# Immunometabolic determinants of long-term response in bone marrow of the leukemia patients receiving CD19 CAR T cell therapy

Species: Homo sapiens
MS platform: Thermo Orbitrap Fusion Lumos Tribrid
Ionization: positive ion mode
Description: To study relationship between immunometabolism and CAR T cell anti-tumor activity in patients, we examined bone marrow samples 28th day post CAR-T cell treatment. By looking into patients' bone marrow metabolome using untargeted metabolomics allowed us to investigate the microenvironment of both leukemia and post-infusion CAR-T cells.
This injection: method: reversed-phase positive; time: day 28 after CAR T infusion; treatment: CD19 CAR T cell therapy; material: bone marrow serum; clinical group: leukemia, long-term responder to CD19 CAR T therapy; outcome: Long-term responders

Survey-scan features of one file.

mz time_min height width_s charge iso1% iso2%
207.162 1.21 4.9e6 3 1 10 33
339.996 1.21 9.7e5 3 - - -
341.994 1.21 9.3e5 3 - - -
246.091 1.22 1.3e6 3 - - -
296.047 1.22 1.3e6 3 - - -
175.108 1.22 1.4e6 3 - - -
119.016 1.23 1.1e6 3 - - -
145.105 1.24 4.7e6 3 1 2 -
229.118 1.24 2.3e6 3 1 10 -
355.070 1.27 5.1e6 22 1 29 18
372.102 1.28 5.3e6 22 - - -
116.966 1.28 2.7e6 3 - - -
147.076 1.28 1.2e6 11 - - -
374.099 1.28 7.6e5 22 - - -
168.063 1.29 9.2e5 3 - - -
137.987 1.30 1.0e6 4 - - -
126.136 1.31 2.4e6 2 - - -
160.133 1.31 1.2e6 2 - - -
140.982 1.31 7.9e5 3 - - -
217.105 1.32 1.6e6 6 1 9 -
125.986 1.32 9.4e5 4 - - -
141.959 1.33 2.1e6 5 - - -
138.986 1.33 1.1e6 5 - - -
128.951 1.33 7.9e5 5 - - -
373.098 1.34 3.0e6 27 - - -
223.064 1.34 1.4e6 34 - - -
113.964 1.34 1.1e6 6 - - -
153.998 1.34 1.0e6 6 - - -
153.127 1.34 8.5e5 30 - - -
116.966 1.35 3.5e6 4 - - -
203.175 1.35 2.5e6 3 - - -
140.982 1.35 9.5e5 3 - - -
448.167 1.36 1.2e6 2 - - -
217.130 1.37 8.7e5 2 - - -
170.100 1.38 4.7e6 4 1 5 -
460.304 1.38 1.4e6 3 1 20 -
317.212 1.38 9.3e5 3 - - -
438.322 1.39 3.2e6 3 1 24 -
313.193 1.39 1.6e6 2 - - -
335.175 1.39 1.5e6 3 - - -
